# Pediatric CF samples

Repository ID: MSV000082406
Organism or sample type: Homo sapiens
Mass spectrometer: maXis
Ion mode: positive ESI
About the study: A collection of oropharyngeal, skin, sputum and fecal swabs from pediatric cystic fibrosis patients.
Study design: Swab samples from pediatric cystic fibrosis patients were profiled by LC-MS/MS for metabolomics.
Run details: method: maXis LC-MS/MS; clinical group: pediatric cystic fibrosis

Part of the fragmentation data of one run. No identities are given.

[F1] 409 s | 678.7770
       mz rel. int.
  89.0595         4
 117.0890         3
 121.0637         3
 133.0849        15
 165.0881         3
 177.1135         9
 188.1026         3
 221.1346         5
 247.2039         5
 265.1614         3
 283.1695         4
 291.2303         7
 337.1032        42
 338.1076         7
 365.1342       100
 366.1374        18
 451.2213         3
 495.2575         3

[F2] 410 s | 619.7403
       mz rel. int.
  89.0597         5
 121.0643         3
 131.0699         3
 133.0853        22
 165.0897         4
 177.1109        17
 209.1157         3
 210.1160         3
 221.1366         6
 247.2045         8
 283.1730         4
 291.2305        15
 292.2353         3
 337.1030       100
 338.1075        19
 407.2010         3
 451.2292         5
 495.2522         4

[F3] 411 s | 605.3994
       mz rel. int.
  89.0604        28
 133.0854       100
 165.0900        23
 166.0900        17
 177.1119        77
 188.1041        18
 209.1174        13
 210.1158        18
 221.1387        30
 247.2050        38
 265.1635        13
 273.2189        13
 283.1746        19
 291.2298        64
 292.2332        17
 407.2015        20
 451.2275        35
 495.2573        23

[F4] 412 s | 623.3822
       mz rel. int.
 133.0854        13
 165.0887         6
 166.0903         5
 175.0945         4
 177.1105        14
 188.1042         4
 210.1183         4
 221.1367         6
 232.1291         5
 247.2040         6
 283.1734         7
 291.2288        11
 335.2611         3
 337.1027       100
 338.1057        17
 407.2039         5
 451.2287         8
 495.2520         5

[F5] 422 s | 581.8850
       mz rel. int.
  89.0577        19
 121.0632        26
 131.0678        10
 133.0848       100
 165.0894        23
 177.1115        54
 193.1228        10
 209.1141        14
 221.1369        43
 247.2034        78
 248.2079        21
 273.2181        11
 291.2305        52
 292.2344        16
 309.1903        12
 335.2521        10
 407.2004         9
 451.2294        15

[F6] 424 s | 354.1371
       mz rel. int.
 105.0333       100
 106.0369         9
 163.0744        55
 164.0783         3
 199.0439        13
 200.0444         5
 221.0632         3
 239.0764        11
 240.0792         2
 285.0585         3
 303.0717        10
 304.0662         4
 325.0920         7
 326.0930         3
 343.0995        18
 344.1036         3
 345.1029         5

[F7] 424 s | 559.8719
       mz rel. int.
  87.0417        17
 121.0629        45
 131.0689        21
 133.0866       100
 134.0896        15
 149.0983        16
 163.0736        22
 165.0888        29
 175.0959        18
 177.1104        43
 221.1385        27
 239.1524        15
 247.2079        52
 291.2330        62
 292.2313        19
 386.0941        28
 387.1067        15
 451.2196        22

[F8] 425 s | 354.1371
       mz rel. int.
 105.0331       100
 106.0364         7
 145.0642         3
 163.0747        43
 164.0769         7
 181.0327         3
 199.0444        18
 200.0441         2
 239.0744         5
 263.0933         3
 285.0618         2
 303.0698         8
 325.0876         4
 343.0988         8

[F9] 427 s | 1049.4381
       mz rel. int.
 365.1306         5
 707.2902       100
 708.2931        40
 709.2935        15
 710.2852         4
 725.3008        18
 726.3024         8
 727.3033         3

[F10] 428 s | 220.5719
       mz rel. int.
  78.0467         6
  93.0014         6
  97.9895         6
 104.9983         5
 105.0326       100
 105.0606         5
 106.0387        17
 135.0545         5
 135.9802         5
 139.1120         6
 148.9945         5
 160.9876        21
 179.0001        39
 197.0108        38
 198.9860         5
 199.0424        17
 202.0158        17
 215.0217        71

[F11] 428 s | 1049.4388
       mz rel. int.
 365.1341         4
 707.2897       100
 708.2949        45
 709.2907        16
 710.2922         4
 725.3010        17
 726.3138         7

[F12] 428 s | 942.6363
       mz rel. int.
  89.0607         7
 131.0693        10
 133.0844        36
 175.0956         5
 177.1095        27
 219.1229         8
 221.1414         9
 247.2044        14
 253.1407         6
 255.1558         8
 291.2313        33
 292.2314         7
 335.2565        13
 365.1344        15
 599.0123         9
 925.6212        19
 926.6161        10
 942.6292       100

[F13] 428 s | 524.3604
       mz rel. int.
 105.0328        25
 133.0849         3
 163.0750        68
 164.0777         9
 177.1115         2
 247.2020         2
 293.1180        11
 294.1181         4
 354.1365        77
 355.1371        23
 365.1246         5
 366.1215         2
 383.1297         8
 384.1335         5
 487.1582       100
 488.1590        41
 489.1574        21
 490.1623         4

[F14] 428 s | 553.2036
       mz rel. int.
  80.0534         6
 105.0330        17
 133.0868         9
 135.1047         7
 149.0600        54
 150.0691         9
 163.0748        20
 260.9626         7
 333.0909        33
 334.0989        12
 365.1281        10
 379.1986         6
 383.1332         8
 419.1246         6
 431.1635        34
 444.2437         7
 551.3314        47
 553.1993       100

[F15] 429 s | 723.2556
       mz rel. int.
 133.0860         3
 184.0728         5
 365.1313         6
 381.1080       100
 382.1116        20
 383.1094        11
 384.1075         2

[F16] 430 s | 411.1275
       mz rel. int.
  97.0260         8
 105.0339       100
 106.0367        17
 123.0137         9
 130.0433         9
 157.1040         8
 163.0799        23
 175.1155         8
 179.0025         9
 187.0566         9
 199.0460        22
 239.0749        15
 252.1870        10
 255.1739         9
 279.1068        15
 283.2501         8
 307.2210        10
 384.1420         9

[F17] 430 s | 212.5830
       mz rel. int.
  99.0316         4
 101.0231         6
 105.0329        42
 105.0722         4
 106.0277         3
 137.0447         9
 161.9911         3
 163.0234         6
 178.9977         7
 181.0351        26
 181.0779         3
 186.0441         4
 193.0750         3
 197.0029         4
 199.0126         4
 199.0442       100
 200.0504        19
 201.0436        14

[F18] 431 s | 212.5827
       mz rel. int.
  77.0381         7
  97.1089         5
 105.0327        83
 106.0345         5
 119.0855         5
 163.0248        14
 165.0228         5
 175.0355         5
 181.0293        16
 182.0328        12
 183.0250         4
 190.9537         5
 199.0434       100
 200.0439        32
 201.0398        25
 202.0499         4
 203.0511        12
 204.0522         4

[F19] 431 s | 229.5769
       mz rel. int.
  78.0398         3
 105.0338        48
 106.0363         3
 115.0063         2
 121.0997         3
 147.9842         5
 148.0883         3
 160.9903        22
 161.9948         3
 163.0828         5
 179.0024        23
 180.0046         5
 197.0105        36
 197.0440         2
 202.0127         6
 204.8537         3
 211.1130         2
 215.0219       100

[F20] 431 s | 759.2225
       mz rel. int.
 163.0771         6
 184.0736        22
 241.2123         9
 365.1353        12
 381.0960        10
 399.1089        25
 400.1094        10
 417.0732        22
 417.2151         8
 419.0795        10
 435.0869       100
 436.0868        19
 437.0825        41
 463.0943        14
 481.0935         9
 756.4536         9
 756.9672         9
 757.4565         6

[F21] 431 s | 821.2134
       mz rel. int.
 105.0382         5
 133.0857         8
 163.0748         5
 177.1084         7
 221.1482         4
 291.2270         5
 365.1300        15
 375.0468        13
 477.0299         4
 479.0696        27
 480.0676        10
 481.3166         6
 497.0784       100
 498.0778         9
 499.0954         6
 817.5204         5
 818.5316         5
 819.4612         4

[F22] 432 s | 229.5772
       mz rel. int.
 105.0325        40
 145.0831         3
 148.0885         3
 149.0522         3
 160.8271         3
 160.9883        20
 165.9979         4
 179.0013        30
 189.1131         3
 197.0108        37
 198.0110         4
 202.0151        13
 209.0828         3
 211.0268         6
 215.0224       100
 216.0262         3
 218.0693         4
 219.0113         5

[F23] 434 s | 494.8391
       mz rel. int.
  89.0585        45
 121.0611        46
 133.0859       100
 163.0729        45
 165.0928        26
 175.0944        40
 176.1436        24
 177.1094        98
 178.1158        43
 221.1396        42
 241.2167        79
 289.1578        26
 328.2102        22
 331.1685        25
 375.1993        21
 401.3382        27
 437.1805        27
 493.1079        22

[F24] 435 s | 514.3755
       mz rel. int.
  89.0613        33
 117.0934        12
 133.0840        69
 134.0922        14
 163.0751        33
 177.1129       100
 221.1344        21
 239.1416        13
 289.1566        21
 301.1042        17
 327.2002        15
 328.2019        14
 362.1247        67
 365.1275        14
 399.1134        21
 413.2847        13
 495.3889        15
 503.1390        35

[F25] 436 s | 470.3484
       mz rel. int.
  89.0599        71
 131.0691        25
 133.0867       100
 163.0745        36
 177.1124        52
 178.1160        27
 199.1238        21
 199.1422        26
 221.1377        48
 239.1403        27
 289.1610        22
 318.7011        23
 333.1870        27
 338.2005        22
 343.2142        26
 353.2095        39
 364.6703        22
 411.1237        26

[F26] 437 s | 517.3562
       mz rel. int.
  89.0597        42
 133.0844       100
 144.0743        31
 166.0879        15
 177.1111        94
 178.1188        24
 188.1043        15
 210.1110        17
 221.1405        30
 245.1383        16
 283.1707        22
 310.1154        16
 333.1836        17
 353.2053        15
 377.2271        19
 377.3300        16
 481.2542        15
 515.3672        52

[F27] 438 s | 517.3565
       mz rel. int.
  85.1016        14
  89.0639        14
 133.0853       100
 134.0884        20
 144.0754        18
 177.1123        75
 178.1121        15
 221.1380        31
 222.1393        12
 283.1739        19
 289.1594        20
 331.1655        13
 333.1870        20
 371.2497        12
 375.1913        21
 416.2560        13
 481.2525        12
 515.3751        32

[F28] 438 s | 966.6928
       mz rel. int.
 133.0853        61
 134.0887         8
 175.1309        11
 177.1090        19
 183.2121        12
 219.1241        11
 221.1353        12
 227.2334        10
 265.1682         9
 271.2633         8
 315.2962         8
 327.1991         9
 397.2335        11
 429.2376         9
 949.6638        21
 950.6695         8
 964.7194        10
 966.6923       100

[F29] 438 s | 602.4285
       mz rel. int.
  89.0598         7
 117.0890         5
 133.0869        16
 177.1101         9
 188.1024         5
 221.1368        10
 261.1068        15
 262.1118         6
 283.1739         5
 301.1407        17
 302.1437        16
 309.1876         5
 315.2847         5
 321.2357         7
 337.1025         8
 365.1345       100
 366.1367        22
 583.4380         5

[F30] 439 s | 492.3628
       mz rel. int.
  89.0586        31
 102.0660        10
 121.0687        16
 131.0714        24
 133.0849       100
 134.0897        13
 177.1111        79
 221.1351        30
 265.1700        16
 283.1727        14
 289.1619        16
 327.1914        10
 333.1767        10
 371.2308        10
 377.2071        14
 423.2044        10
 441.2791        12
 481.2590        15

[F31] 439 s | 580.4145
       mz rel. int.
  89.0587        34
 117.0896        12
 131.0692        16
 133.0865        78
 134.0897        30
 155.0958        15
 175.0963        15
 177.1111        98
 188.1007        12
 221.1397        24
 227.2352        15
 241.2205        13
 271.2660        14
 301.1405       100
 302.1454        26
 353.2179        12
 419.2200        12
 473.2867        13

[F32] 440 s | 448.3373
       mz rel. int.
  89.0604        24
 124.0783        19
 133.0873       100
 145.0992        16
 149.0579        51
 177.1123        76
 199.0990        19
 199.1207        16
 215.1716        15
 221.1335        26
 235.0593        16
 265.1670        23
 283.0954        25
 283.1167        17
 329.0478        17
 377.2000        19
 431.3277        26
 434.1855        17

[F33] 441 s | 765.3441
       mz rel. int.
 337.1006         2
 365.1336       100
 366.1373        24
 367.1415         5
 423.1972        46
 424.1996        10

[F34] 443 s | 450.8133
       mz rel. int.
  89.0597        46
 133.0845       100
 134.0893        18
 144.0770        25
 149.0612        24
 177.1094        86
 241.2189        38
 289.1530        36
 333.1890        33
 337.1055        17
 347.1667        17
 377.2097        24
 380.1634        17
 397.1644        20
 419.2207        29
 433.1888        82
 434.1933        37
 437.2322        50

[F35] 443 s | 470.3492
       mz rel. int.
  89.0593        22
 117.0915        16
 133.0852       100
 134.0866         8
 147.1136         8
 175.0908         8
 177.1093        56
 178.1129         6
 199.1254         9
 221.1377        10
 261.1068         7
 289.1619         9
 333.1894         7
 362.2173        13
 371.2221         6
 375.1983         7
 419.2210         7
 451.2104         8

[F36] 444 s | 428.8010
       mz rel. int.
  89.0587        50
 133.0845        83
 157.0989        28
 163.0738        23
 171.1173        32
 177.1093        73
 203.1082        22
 213.1661        24
 239.1556        24
 253.1963        43
 271.2069        22
 289.1651        52
 355.2292        25
 369.1564        28
 384.3744        21
 411.3586       100
 412.3629        21
 419.2217        26

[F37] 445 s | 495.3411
       mz rel. int.
  89.0615        35
 131.0687        14
 133.0848        95
 144.0764        20
 166.0896        16
 177.1099       100
 221.1362        54
 239.1495        13
 241.2167        24
 265.1630        16
 283.1715        50
 289.1630        20
 331.1701        15
 333.1848        17
 375.1974        16
 377.2188        19
 463.2550        17
 481.2596        17

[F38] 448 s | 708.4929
       mz rel. int.
 184.0726         3
 365.1354        25
 366.1358         8
 367.1385         2
 708.4929       100

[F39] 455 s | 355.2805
       mz rel. int.
  91.0563        11
  93.0679         6
  97.0137         8
 104.0295         8
 109.0687         7
 111.0403         7
 119.0898         7
 123.1172         7
 131.0630         7
 137.0412         8
 167.0590         6
 187.0602         7
 257.1253         7
 267.2255         8
 337.2171        11
 353.2003        12
 353.2663         9
 355.2797       100

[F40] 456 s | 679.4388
       mz rel. int.
 184.0697         3
 243.0900         1
 293.2101         1
 337.1039        29
 338.1044         7
 365.1345        60
 366.1390        14
 367.1344         2
 385.1775         2
 498.3726         1
 499.3778         2
 516.3817         2
 635.4044         3
 677.4429        10
 679.4372       100

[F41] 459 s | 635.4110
       mz rel. int.
 121.0990         1
 133.0895         1
 201.1647         1
 203.0164         1
 235.1289         1
 321.2101         1
 337.1073         8
 338.1033         2
 338.1486         1
 340.2180         1
 451.1910         1
 591.3730         5
 592.3927         2
 593.3803         1
 632.4244         3
 633.4199        31
 633.5573         1
 635.4110       100

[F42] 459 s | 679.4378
       mz rel. int.
 184.0774         4
 337.1033        42
 338.1060         5
 365.1347       100
 366.1360        20
 367.1410         6
 619.4327         4
 635.4109         3
 636.4053         4
 677.4434        30
 679.4371        99

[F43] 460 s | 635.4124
       mz rel. int.
 113.0577         1
 179.0206         1
 207.0555         2
 243.1751         2
 321.2606         1
 337.0992         8
 337.3365         1
 338.1012         2
 355.2785         2
 402.7182         1
 415.2311         1
 477.3187         1
 554.1242         1
 575.4184         1
 591.3708         4
 632.4194         6
 633.4196        25
 635.4128       100

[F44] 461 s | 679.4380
       mz rel. int.
 243.0968         2
 337.1036        37
 338.1062        10
 365.1342       100
 366.1396        19
 367.1352         2
 635.3984         3
 635.4414         2
 677.4718        26
 679.4382        70

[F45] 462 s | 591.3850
       mz rel. int.
  97.1011         2
 147.1117         2
 235.0950         2
 277.1807         2
 296.1943         2
 311.2585         2
 315.1575         2
 337.1044         2
 365.1407         2
 409.3410         3
 411.3683         2
 503.3240         3
 530.3707         2
 531.3765         4
 547.3527         7
 548.3580         3
 589.3875        35
 591.3839       100

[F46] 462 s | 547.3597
       mz rel. int.
  97.0687         2
 133.0813         2
 233.0752         3
 261.1096         3
 277.0886         2
 295.1880         3
 311.2605         3
 337.1034        23
 338.1043         4
 367.1279         3
 487.3576         5
 502.3671         2
 503.3329         3
 518.3165         3
 529.3724         6
 544.3989         3
 545.3681        37
 547.3603       100

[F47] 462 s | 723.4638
       mz rel. int.
 123.0786         1
 153.0478         1
 164.9236         1
 184.0723         3
 233.0675         2
 233.1568         1
 241.2024         1
 306.8472         1
 355.2767         2
 356.2950         1
 399.1273         1
 399.3197         1
 567.3393         1
 586.4944         1
 679.4268         3
 683.9441         1
 721.4988        12
 723.4628       100

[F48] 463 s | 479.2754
       mz rel. int.
  89.0593        23
 109.0041         7
 133.0854        45
 136.9985        40
 147.0171         6
 175.0176         3
 177.1110         9
 191.0090        33
 193.0622         5
 195.1208         8
 200.9940        18
 219.0043       100
 220.0071         7
 237.0138         8
 239.1514         5
 283.1745        15
 293.0740         5
 465.3741         6

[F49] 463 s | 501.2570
       mz rel. int.
 189.0428         4
 207.0592         5
 215.0426        22
 216.0490         4
 315.0598         5
 327.1302         4
 343.1312         6
 371.1251         7
 399.1905        11
 401.2044         6
 402.2134         7
 427.1730        15
 429.3283         4
 441.3047         4
 443.3262         8
 445.1927        30
 499.3571        20
 501.2577       100

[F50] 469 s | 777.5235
       mz rel. int.
 355.2805        88
 356.2827        21
 389.1691         4
 445.2309       100
 446.2343        21

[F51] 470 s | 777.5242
       mz rel. int.
 355.2809        92
 356.2822        18
 357.2832         2
 389.1711         5
 445.2309       100
 446.2348        21
 447.2390         4

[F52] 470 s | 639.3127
       mz rel. int.
 325.1971       100
 326.2001        18
 327.2012         2
 337.1028        74
 338.1076        15
 339.1033         3
 637.4034         4

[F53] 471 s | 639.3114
       mz rel. int.
 325.1966       100
 326.2013        18
 327.2015         5
 337.1034        70
 338.1082        12
 339.1101         4
 591.3755         2
 636.4252         4
 637.4156         3

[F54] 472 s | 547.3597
       mz rel. int.
 113.0609         3
 163.0728         3
 185.0377         3
 261.1054         4
 309.2193         3
 311.2600         6
 311.3228         3
 325.1967         4
 337.0997         8
 373.2267         4
 435.2694         4
 460.3063         4
 487.3565         8
 488.3660         3
 503.3378         7
 513.3210         3
 545.3984       100
 547.3583        82

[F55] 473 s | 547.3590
       mz rel. int.
 151.0578         4
 163.0739         4
 251.0774         4
 261.1098        15
 311.2536         9
 337.1045        23
 371.2519         5
 415.2742         5
 457.3068         5
 487.3493         6
 490.2992         4
 503.3160         9
 503.3448         9
 529.3784         5
 544.3715         7
 545.3904       100
 545.4608        10
 547.3635        55

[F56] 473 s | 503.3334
       mz rel. int.
 119.0494         3
 130.0523         3
 131.0692         3
 139.0398         3
 264.2762         3
 293.1462         3
 343.7073         4
 356.2179         3
 367.1977         3
 399.2657         3
 439.3226         4
 443.3278         7
 485.3326         5
 486.3637         3
 500.3590         5
 501.3407        70
 501.3735       100
 503.3341        57

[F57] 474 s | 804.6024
       mz rel. int.
  89.0608        38
 133.0845        84
 161.1189        20
 175.0979        15
 177.1112       100
 184.0686        28
 221.1331        14
 285.2791        29
 327.1948        19
 329.3012        17
 330.3095        16
 355.2739        14
 445.2292        19
 446.2386        14
 503.3350        25
 591.3445        15
 801.4666        16
 804.6039        72

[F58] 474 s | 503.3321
       mz rel. int.
 149.1312         6
 207.0499         4
 247.0913         4
 254.1043         4
 281.1241         4
 333.1945         4
 363.2374         4
 389.2709         4
 439.3209         4
 443.3266        12
 444.3421         4
 459.2974        10
 485.3314         7
 486.3483         4
 500.3744         5
 501.3427        76
 501.3724       100
 503.3357        74

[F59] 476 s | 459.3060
       mz rel. int.
  95.0943         4
 107.0820         5
 109.0601         4
 149.0602         6
 171.1187         4
 185.0927         3
 201.1237         4
 271.0671         4
 275.0987         4
 345.2300         4
 389.2655         4
 398.7609         3
 399.3071        14
 400.3129         3
 415.1822         3
 440.3242         4
 457.3457       100
 459.3073        16

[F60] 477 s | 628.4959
       mz rel. int.
 133.0852        45
 177.1092        17
 261.1086        21
 311.2531        27
 325.1977        99
 326.2036        19
 327.1945        11
 337.1031       100
 338.1075        25
 381.3510        19
 395.3691        17
 399.3590        19
 409.1255        27
 409.3493        13
 413.3783        14
 427.3562        16
 428.3570        11
 611.4655        10

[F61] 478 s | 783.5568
       mz rel. int.
 184.0733        10
 355.2805       100
 356.2836        22
 357.2841         3
 451.2638        32
 452.2702         7
 781.5186         4

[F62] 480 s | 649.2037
       mz rel. int.
 121.1000         4
 147.0425         2
 149.0585        17
 150.0629         3
 163.0741         4
 337.1030        93
 338.1058        16
 355.2780         6
 365.1362        11
 527.1640         7
 528.1703         3
 647.4179         9
 649.2034       100

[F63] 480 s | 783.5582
       mz rel. int.
 146.9809         3
 149.0597         5
 151.1027         4
 184.0710        18
 321.2425         3
 337.0985         6
 355.2799       100
 356.2838        35
 357.2915         4
 436.3528         4
 445.2240         4
 451.2628        28
 452.2588         8
 497.2691        14
 498.2693         6
 779.5366         5
 780.5009         4
 781.5151         4

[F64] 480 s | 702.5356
       mz rel. int.
 133.0860        12
 135.1173         9
 163.0727        10
 177.1219         8
 184.0739       100
 211.1395         9
 279.2723        13
 315.2909         8
 337.0971        14
 339.2877        62
 340.2951        15
 355.2810        37
 356.2841        14
 357.2885        15
 365.1389        18
 369.2959        10
 503.3110        10
 702.5326        10

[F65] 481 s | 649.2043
       mz rel. int.
 149.0592         6
 163.0738         3
 337.1024       100
 337.1565         3
 338.1069        16
 365.1338         9
 647.4329         5
 649.2016        23

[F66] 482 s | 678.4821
       mz rel. int.
 184.0733        27
 185.0751         2
 337.1036        43
 338.1095        10
 355.2813         2
 365.1344       100
 366.1375        18
 397.3460         2
 631.3713         2
 678.4838        39

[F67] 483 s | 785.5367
       mz rel. int.
 164.9189         4
 177.1159         4
 179.1053         5
 184.0726        43
 213.1092         6
 249.1566         5
 261.2152         5
 308.1919         4
 325.1955         5
 337.1067         6
 355.2832        10
 437.2418         8
 445.2332        15
 497.2703       100
 498.2683        29
 499.2750         5
 689.3550         5
 783.4940         5

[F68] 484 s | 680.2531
       mz rel. int.
 184.0724         7
 337.1037        48
 338.1051        11
 365.1339       100
 365.1919         2
 366.1369        24
 615.4248         3
 632.3869         2
 677.4769        12
 678.4845         9

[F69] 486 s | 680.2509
       mz rel. int.
 184.0710         2
 337.1029        42
 338.1065         8
 365.1338       100
 366.1368        24
 367.1398         3
 631.3873         3
 677.4727        10
 678.4804         7

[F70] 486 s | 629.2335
       mz rel. int.
  89.0584         8
  97.1033         4
 133.0859        10
 189.0119         3
 261.1073        62
 262.1093         7
 287.0928         5
 325.1964        11
 337.1038        11
 338.1068         6
 409.1261        47
 410.1274        12
 411.3611         5
 413.3731         3
 415.2504         3
 507.1954        21
 508.2009         6
 629.2344       100

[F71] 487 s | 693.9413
       mz rel. int.
 151.0962        13
 184.0730        29
 229.2142        15
 337.1067        15
 351.1750        13
 353.0797        13
 355.2798       100
 365.1316        29
 387.2603        15
 395.3645        22
 407.1779        35
 433.1808        14
 451.3184        13
 552.5488        15
 615.3514        14
 685.4330        23
 685.9379        29
 691.4664        36

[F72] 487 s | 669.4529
       mz rel. int.
  85.1012        10
 133.0852        39
 177.1102        23
 257.0786        12
 325.1964        33
 326.1974        16
 329.3026        11
 337.1020        16
 353.0871         9
 355.2783        88
 356.2834        25
 365.1342       100
 366.1372        26
 521.2343        12
 655.4954        32
 656.4929        22
 661.4416        11
 663.9070        10

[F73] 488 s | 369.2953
       mz rel. int.
  85.0268         7
 139.1102         9
 144.1785         6
 166.1094        10
 175.1127         6
 189.0403         5
 201.0042         6
 255.1850         9
 255.2769         7
 256.3009         6
 257.2939         6
 285.1700         8
 303.1818         7
 305.2118         4
 306.2463         4
 308.2480         5
 337.1942         4
 369.2991       100

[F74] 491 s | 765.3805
       mz rel. int.
 337.1025        23
 338.1051         3
 395.1956         2
 451.2636       100
 452.2679        27
 453.2686         4
 762.9686         2
